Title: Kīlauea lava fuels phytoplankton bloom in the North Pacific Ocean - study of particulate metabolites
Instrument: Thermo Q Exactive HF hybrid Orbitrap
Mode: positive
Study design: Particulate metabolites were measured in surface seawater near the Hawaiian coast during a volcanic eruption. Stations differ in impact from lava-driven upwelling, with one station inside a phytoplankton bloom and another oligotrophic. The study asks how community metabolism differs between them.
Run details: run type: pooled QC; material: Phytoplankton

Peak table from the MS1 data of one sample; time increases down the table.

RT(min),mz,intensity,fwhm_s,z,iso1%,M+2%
4.50,283.165,4.3e4,5,-,-,-
4.50,276.933,3.9e4,65,-,-,-
4.50,194.059,3.2e4,24,-,-,-
4.50,262.888,3.1e4,9,-,-,-
4.51,179.126,3.4e4,28,-,-,-
4.52,111.092,7.8e4,4,-,-,-
4.52,177.127,4.0e4,5,-,-,-
4.54,221.154,3.2e4,7,-,-,-
4.55,249.154,1.9e5,3,-,-,-
4.55,232.127,7.0e4,3,-,-,-
4.55,166.991,4.0e4,6,-,-,-
4.55,119.086,3.6e4,4,-,-,-
4.56,99.014,5.2e4,4,-,-,-
4.57,123.049,3.8e5,25,-,-,-
4.57,260.001,2.3e5,342,-,-,-
4.58,534.313,1.1e5,2,-,-,-
4.58,102.092,1.1e5,4,-,-,-
4.60,381.137,8.6e4,3,-,-,-
4.60,340.259,4.2e4,3,-,-,-
4.61,182.190,4.1e4,3,-,-,-
4.62,102.092,9.8e4,3,-,-,-
4.63,143.048,6.7e4,14,-,-,-
4.63,214.256,4.4e4,3,-,-,-
4.64,99.532,2.5e5,10,-,-,-
4.64,167.127,3.1e4,2,-,-,-
4.65,348.933,4.3e4,91,-,-,-
4.66,125.038,2.7e5,9,-,-,-
4.66,95.044,2.2e5,36,-,-,-
4.66,102.092,1.0e5,2,-,-,-
4.66,111.522,5.9e4,22,-,-,-
4.66,548.292,5.6e4,3,-,-,-
4.67,249.185,3.5e4,23,-,-,-
4.69,95.546,3.2e4,5,-,-,-
4.70,94.546,1.5e5,8,-,-,-
4.70,117.028,3.1e4,24,-,-,-
4.71,193.102,6.4e4,3,-,-,-
4.72,161.096,3.1e4,17,-,-,-
4.73,120.024,4.4e5,3,-,-,-
4.73,99.014,5.8e4,15,-,-,-
4.74,198.001,3.7e4,37,-,-,-
4.74,179.107,3.1e4,52,-,-,-
4.74,197.117,1.2e5,4,-,-,-
4.74,157.988,4.0e4,71,-,-,-
4.74,215.128,3.1e4,2,-,-,-
4.77,506.300,9.9e4,3,-,-,-
4.77,214.253,3.4e4,3,-,-,-
4.78,110.522,4.5e5,69,-,-,-
4.78,539.380,1.4e5,3,-,-,-
4.79,564.360,4.8e5,3,1,25,-
4.79,94.546,1.4e5,6,-,-,-
4.79,547.333,6.6e4,2,-,-,-
4.79,199.133,5.5e4,3,-,-,-
4.79,569.315,3.4e4,2,-,-,-
4.80,166.080,2.1e5,4,-,-,-
4.80,229.164,1.0e5,5,-,-,-
4.81,120.024,4.6e5,4,-,-,-
4.82,100.076,5.2e5,50,-,-,-
4.82,125.038,2.3e5,2,-,-,-
4.82,303.178,4.8e4,3,-,-,-
4.82,292.960,3.2e4,35,-,-,-
4.83,94.547,1.5e5,4,-,-,-
4.84,279.031,3.6e4,13,-,-,-
4.84,307.911,3.5e4,20,-,-,-
4.84,230.085,3.5e4,25,-,-,-
4.85,119.085,3.7e4,8,-,-,-
4.85,112.038,3.1e4,16,-,-,-
4.85,104.031,3.7e5,70,-,-,-
4.85,99.532,2.5e5,28,-,-,-
4.85,578.339,1.1e5,3,-,-,-
4.85,143.048,6.8e4,14,-,-,-
4.85,213.283,4.6e4,13,-,-,-
4.85,190.058,4.1e4,28,-,-,-
4.85,214.901,4.0e4,4,-,-,-
4.85,315.096,3.9e4,60,-,-,-
4.85,290.964,3.4e4,9,-,-,-
4.86,250.051,3.1e4,24,-,-,-
4.87,144.890,6.7e4,4,-,-,-
4.87,166.899,3.4e4,2,-,-,-
4.88,102.088,7.0e4,3,-,-,-
4.88,145.073,6.1e4,7,-,-,-
4.88,166.991,4.6e4,20,-,-,-
4.88,326.840,3.5e4,36,-,-,-
4.88,123.551,3.1e4,19,-,-,-
4.89,597.421,4.2e5,3,1,37,-
4.89,318.188,6.2e4,2,-,-,-
4.89,126.956,3.8e4,35,-,-,-
4.89,103.532,3.8e4,20,-,-,-
4.89,214.257,3.3e4,3,-,-,-
4.90,102.092,1.1e5,7,-,-,-
4.91,116.002,2.9e5,14,-,-,-
4.91,93.070,3.1e4,35,-,-,-
4.92,548.272,2.7e5,2,1,26,-
4.92,134.090,2.5e5,2,-,-,-
4.92,279.207,7.9e4,2,-,-,-
4.92,111.522,6.0e4,7,-,-,-
4.93,212.165,1.3e5,3,-,-,-
4.94,99.014,6.9e4,11,-,-,-
4.95,102.092,1.0e5,3,-,-,-
4.95,237.083,5.7e4,3,-,-,-
4.95,162.998,4.2e4,107,-,-,-
4.95,170.981,3.6e4,180,-,-,-
4.96,306.081,5.3e5,4,1,27,-
4.96,265.055,3.9e5,4,1,18,-
4.96,301.102,2.5e5,4,1,22,-
4.96,296.052,2.0e5,4,1,24,34
4.96,160.060,1.8e5,4,2,25,-
4.96,122.089,1.3e5,3,-,-,-
4.96,342.129,1.2e5,4,1,29,-
4.96,163.579,1.2e5,4,-,-,-
4.96,333.119,8.9e4,3,-,-,-
4.96,198.129,8.3e4,4,-,-,-
4.96,292.092,8.1e4,3,-,-,-
4.96,440.171,7.9e4,3,-,-,-
4.96,277.056,7.5e4,4,-,-,-
4.96,152.071,6.8e4,4,-,-,-
4.96,280.075,6.4e4,3,-,-,-
4.96,143.066,5.7e4,3,-,-,-
4.96,380.025,5.1e4,4,-,-,-
4.96,285.125,4.7e4,3,-,-,-
4.96,137.112,4.2e4,3,-,-,-
4.96,441.175,4.0e4,2,-,-,-
4.96,130.542,3.7e4,3,-,-,-
4.96,281.027,3.6e4,3,-,-,-
4.96,300.096,3.6e4,2,-,-,-
4.96,249.077,3.5e4,3,-,-,-
4.96,150.085,3.3e4,5,-,-,-
4.96,213.018,3.1e4,19,-,-,-
4.96,123.097,3.1e4,2,-,-,-
4.97,151.092,2.3e5,4,-,-,-
4.97,317.075,1.3e5,3,-,-,-
4.97,132.078,7.7e4,5,-,-,-
4.97,150.552,7.6e4,4,-,-,-
4.97,358.043,6.8e4,3,-,-,-
4.97,226.160,6.5e4,3,-,-,-
4.97,310.103,5.9e4,3,-,-,-
4.97,390.033,5.2e4,4,-,-,-
4.97,283.065,5.2e4,3,-,-,-
4.97,328.063,5.1e4,3,-,-,-
4.97,139.547,4.3e4,3,-,-,-
4.97,380.004,4.2e4,3,-,-,-
4.97,318.034,4.1e4,2,-,-,-
4.97,130.086,4.1e4,64,-,-,-
4.97,305.075,3.7e4,2,-,-,-
4.97,175.117,3.2e4,3,-,-,-
4.97,100.033,3.2e4,3,-,-,-
4.98,94.546,1.5e5,14,-,-,-
4.98,171.065,9.2e4,2,-,-,-
4.98,290.103,4.3e4,4,-,-,-
5.00,595.406,9.5e4,2,-,-,-
5.00,111.522,6.8e4,10,-,-,-
5.01,131.974,2.7e5,17,-,-,-
5.01,608.386,2.3e5,3,1,37,-
5.01,313.155,6.4e4,3,-,-,-
5.01,179.107,3.1e4,42,-,-,-
5.02,120.024,3.9e5,7,-,-,-
5.02,95.044,2.4e5,23,-,-,-
5.02,550.326,8.0e4,2,-,-,-
5.03,124.041,1.9e5,12,-,-,-
5.04,125.038,2.9e5,23,-,-,-
5.05,121.966,2.0e5,31,-,-,-
5.05,198.001,3.5e4,4,-,-,-
5.05,368.160,3.4e4,2,-,-,-
5.06,210.113,3.2e4,13,-,-,-
5.07,99.014,4.7e4,6,-,-,-
5.08,123.049,4.9e5,34,-,-,-
5.08,622.365,9.3e4,2,-,-,-
5.10,116.002,2.9e5,145,-,-,-
5.11,309.227,3.7e4,6,-,-,-
5.11,126.956,3.3e4,59,-,-,-
5.11,120.024,3.6e5,9,-,-,-
5.11,185.117,3.2e4,16,-,-,-
5.11,232.127,3.1e4,2,-,-,-
5.12,102.088,7.5e4,4,-,-,-
5.12,214.253,5.9e4,17,-,-,-
5.13,101.980,1.1e5,9,-,-,-
5.13,227.128,8.4e4,3,-,-,-
5.13,280.176,5.0e4,3,-,-,-
5.13,285.131,4.7e4,2,-,-,-
5.13,166.899,4.4e4,20,-,-,-
5.13,245.139,1.8e5,3,1,15,-
5.13,94.546,1.5e5,9,-,-,-
5.14,143.048,6.0e4,8,-,-,-
5.15,309.112,1.1e5,3,-,-,-
5.15,99.014,5.7e4,2,-,-,-
5.15,211.094,5.2e4,3,-,-,-
5.16,195.081,2.0e5,6,-,-,-
5.16,268.086,1.1e5,3,-,-,-
5.16,155.060,8.7e4,3,-,-,-
5.16,189.112,8.1e4,3,-,-,-
5.16,175.573,7.4e4,3,-,-,-
5.16,171.102,7.3e4,4,-,-,-
5.16,221.060,6.8e4,3,-,-,-
5.16,284.058,3.9e4,2,-,-,-
5.17,124.041,1.8e5,10,-,-,-
5.17,252.109,3.7e4,3,-,-,-
5.19,202.004,3.2e4,11,-,-,-
5.20,99.014,4.8e4,5,-,-,-
5.21,652.412,9.2e4,3,1,47,-
5.21,335.223,5.6e4,3,-,-,-
5.21,334.186,4.5e4,12,-,-,-
5.21,119.086,4.0e4,3,-,-,-
5.21,326.709,3.3e4,3,-,-,-
5.21,123.551,3.3e4,17,-,-,-
5.21,145.075,3.3e4,4,-,-,-
5.22,102.092,1.0e5,3,-,-,-
5.22,551.380,5.1e4,2,-,-,-
5.22,390.249,3.9e4,5,-,-,-
5.23,594.352,6.7e4,2,-,-,-
5.25,318.191,3.7e4,16,-,-,-
5.26,161.096,3.1e4,35,-,-,-
5.28,166.991,4.8e4,15,-,-,-
5.29,99.532,2.2e5,101,-,-,-
5.30,418.176,5.8e4,5,-,-,-
5.31,94.546,1.6e5,11,-,-,-
5.31,184.133,1.4e5,3,-,-,-
5.31,202.144,1.0e5,4,-,-,-
5.31,145.074,3.8e4,5,-,-,-
5.31,252.091,3.7e4,7,-,-,-
5.31,416.175,3.5e4,2,-,-,-
5.31,167.126,3.4e4,17,-,-,-
5.32,124.041,1.8e5,16,-,-,-
5.32,213.925,7.9e4,7,-,-,-
5.32,99.014,4.6e4,3,-,-,-
5.32,214.256,4.3e4,11,-,-,-
5.32,193.122,4.2e4,3,-,-,-
5.32,156.138,3.8e4,3,-,-,-
5.32,179.126,3.2e4,66,-,-,-
5.33,95.050,6.5e5,10,-,-,-
5.33,101.980,1.1e5,8,-,-,-
5.33,102.092,1.1e5,6,-,-,-
5.33,109.960,3.9e4,13,-,-,-
5.33,119.086,3.4e4,6,-,-,-
5.33,120.024,3.5e5,8,-,-,-
5.33,101.985,1.0e5,455,-,-,-
5.34,149.060,3.5e5,4,-,-,-
5.34,211.097,9.7e4,4,-,-,-
5.34,603.410,5.2e4,2,-,-,-
5.34,105.034,5.2e4,4,-,-,-
5.34,150.085,4.1e4,5,-,-,-
5.34,245.936,3.8e4,25,-,-,-
5.34,340.072,3.1e4,27,-,-,-
5.34,274.090,3.1e4,13,-,-,-
5.35,233.079,1.7e5,3,-,-,-
5.35,185.154,3.6e4,11,-,-,-
5.35,157.122,3.1e4,23,-,-,-
5.36,348.722,4.0e4,2,-,-,-
5.37,357.236,7.7e4,4,-,-,-
5.39,317.150,4.7e4,4,-,-,-
5.39,119.086,3.8e4,4,-,-,-
5.39,244.024,3.1e4,10,-,-,-
5.40,120.024,3.1e5,10,-,-,-
5.41,463.230,5.7e4,3,-,-,-
5.41,99.014,4.7e4,6,-,-,-
5.41,464.235,4.2e4,2,-,-,-
5.42,151.092,1.3e5,4,-,-,-
5.42,94.546,1.6e5,4,-,-,-
5.42,111.522,6.6e4,27,-,-,-
5.43,210.113,3.3e4,74,-,-,-
5.44,373.233,4.3e4,2,-,-,-
5.45,281.175,1.2e5,3,-,-,-
5.45,147.066,5.2e4,3,-,-,-
5.45,364.225,4.8e4,2,-,-,-
5.45,119.086,4.7e4,3,-,-,-
5.45,191.164,4.7e4,6,-,-,-
5.45,213.147,4.4e4,9,-,-,-
5.45,186.027,3.1e4,16,-,-,-
5.46,125.038,2.4e5,53,-,-,-
5.46,316.176,2.2e5,3,-,-,-
5.46,344.207,1.4e5,3,-,-,-
5.46,184.003,1.4e5,482,-,-,-
5.46,321.131,3.1e4,2,-,-,-
5.47,119.086,4.2e4,3,-,-,-
5.47,146.060,3.8e4,4,-,-,-
5.47,193.122,3.2e4,4,-,-,-
5.48,195.051,3.4e4,10,-,-,-
5.48,109.960,3.2e4,11,-,-,-
5.49,95.050,5.8e5,7,-,-,-
5.49,102.092,1.1e5,13,-,-,-
5.49,299.162,6.3e4,4,-,-,-
5.49,186.019,3.5e4,18,-,-,-
5.49,100.033,3.4e4,6,-,-,-
5.50,110.522,5.3e5,10,-,-,-
5.50,214.253,3.9e4,9,-,-,-
5.51,143.048,5.2e4,12,-,-,-
5.51,171.960,3.1e4,20,-,-,-
5.51,379.249,6.3e4,3,-,-,-
5.53,94.546,1.5e5,8,-,-,-
5.53,98.014,3.3e4,3,-,-,-
5.55,110.522,5.1e5,14,-,-,-
5.55,585.400,1.7e5,2,1,35,-
5.55,99.513,3.8e4,13,-,-,-
5.56,123.551,4.7e4,19,-,-,-
5.58,193.127,8.3e4,4,-,-,-
5.58,148.106,7.2e4,5,-,-,-
5.58,213.148,3.4e4,7,-,-,-
5.58,128.107,3.4e4,43,-,-,-
5.60,327.201,4.0e4,10,-,-,-
5.60,119.086,4.0e4,12,-,-,-
5.62,99.014,4.0e4,4,-,-,-
5.62,240.139,3.6e4,17,-,-,-
5.62,215.128,3.4e4,2,-,-,-
5.62,339.158,1.1e5,3,-,-,-
5.62,340.164,4.9e4,4,-,-,-
5.62,296.141,3.6e4,2,-,-,-
5.62,223.013,3.2e4,6,-,-,-
5.65,182.154,4.6e4,2,-,-,-
5.65,98.014,3.5e4,5,-,-,-
5.65,401.262,3.4e4,2,-,-,-
5.67,249.095,1.8e5,3,-,-,-
5.67,243.088,5.7e4,3,-,-,-
5.68,99.014,4.7e4,6,-,-,-
5.68,839.536,6.9e4,2,-,-,-
5.69,255.218,1.3e5,4,-,-,-
5.69,134.097,3.2e4,49,-,-,-
5.69,371.225,3.1e4,3,-,-,-
5.70,102.092,9.9e4,9,-,-,-
5.70,453.344,4.4e4,3,-,-,-
5.70,348.933,3.7e4,75,-,-,-
5.70,175.036,3.6e4,3,-,-,-
5.71,124.041,1.9e5,18,-,-,-
5.72,274.090,3.3e4,17,-,-,-
5.73,299.221,5.4e4,2,-,-,-
5.73,297.181,4.5e4,3,-,-,-
5.73,95.050,5.0e5,2,-,-,-
5.73,94.546,1.6e5,20,-,-,-
5.73,408.252,6.0e4,2,-,-,-
5.74,218.212,8.5e4,65,-,-,-
5.74,119.086,3.2e4,6,-,-,-
5.77,224.988,3.3e4,25,-,-,-
5.77,136.076,3.2e4,34,-,-,-
5.78,296.971,1.1e5,227,-,-,-
5.78,292.723,6.6e4,3,2,31,-
5.78,229.144,5.6e4,2,-,-,-
5.78,125.071,3.8e4,86,-,-,-
5.79,189.065,3.5e4,5,-,-,-
5.79,244.024,3.1e4,23,-,-,-
5.81,99.513,3.1e4,12,-,-,-
5.82,487.219,3.8e4,2,-,-,-
5.83,95.050,4.9e5,8,-,-,-
5.83,103.034,3.8e4,55,-,-,-
5.83,274.090,3.3e4,26,-,-,-
5.83,209.037,3.1e4,23,-,-,-
5.83,392.288,3.1e4,55,-,-,-
5.84,240.150,5.6e4,4,-,-,-
5.84,119.086,3.4e4,6,-,-,-
5.85,143.048,5.7e4,15,-,-,-
5.86,102.092,9.5e4,2,-,-,-
5.86,95.546,3.6e4,18,-,-,-
5.87,183.034,3.2e4,36,-,-,-
5.88,124.042,1.7e5,7,-,-,-
5.88,213.148,4.5e4,5,-,-,-
5.88,110.009,3.7e4,7,-,-,-
5.88,207.143,6.3e4,3,-,-,-
5.88,148.106,4.7e4,4,-,-,-
5.89,95.050,4.6e5,2,-,-,-
5.89,292.202,3.8e4,2,-,-,-
5.90,223.013,3.2e4,12,-,-,-
5.90,100.033,3.1e4,8,-,-,-
5.91,120.024,2.6e5,4,-,-,-
5.91,119.086,3.5e4,8,-,-,-
5.91,157.122,3.1e4,8,-,-,-
5.93,273.709,3.5e4,6,-,-,-
5.93,179.107,3.2e4,28,-,-,-
5.94,128.951,3.1e5,14,-,-,-
5.94,297.188,1.1e5,4,-,-,-
5.94,101.769,3.4e4,16,-,-,-
5.96,442.259,5.4e5,3,1,35,-
5.96,362.254,4.6e4,3,-,-,-
5.96,533.069,4.3e4,2,-,-,-
5.97,273.207,1.2e5,5,-,-,-
5.97,276.933,4.0e4,88,-,-,-
5.97,99.014,3.7e4,5,-,-,-
5.97,144.890,3.4e4,15,-,-,-
5.98,120.024,2.1e5,18,-,-,-
5.98,94.546,1.8e5,24,-,-,-
5.98,475.326,1.6e5,3,1,28,-
5.98,227.175,6.5e4,3,-,-,-
5.98,102.088,6.1e4,3,-,-,-
5.98,166.899,3.3e4,5,-,-,-
5.98,171.138,3.1e4,3,-,-,-
5.99,453.344,6.6e5,3,1,29,-
5.99,124.042,2.0e5,11,-,-,-
5.99,123.551,6.0e4,12,-,-,-
5.99,198.185,3.7e4,17,-,-,-
5.99,151.005,3.3e4,22,-,-,-
5.99,426.296,3.1e4,3,-,-,-
5.99,227.128,3.8e4,3,-,-,-
5.99,262.165,3.5e4,2,-,-,-
5.99,118.047,3.3e4,6,-,-,-
5.99,95.546,3.1e4,8,-,-,-
6.00,112.038,3.8e4,86,-,-,-
6.01,220.133,3.8e4,2,-,-,-
6.02,124.544,1.9e5,64,-,-,-
6.03,412.317,6.1e4,2,-,-,-
6.04,95.050,5.1e5,12,-,-,-
6.04,358.165,4.8e4,2,-,-,-
6.05,99.014,4.9e4,3,-,-,-
6.06,264.117,3.5e5,3,1,22,-
6.06,207.124,1.6e5,4,-,-,-
6.06,218.111,1.0e5,3,-,-,-
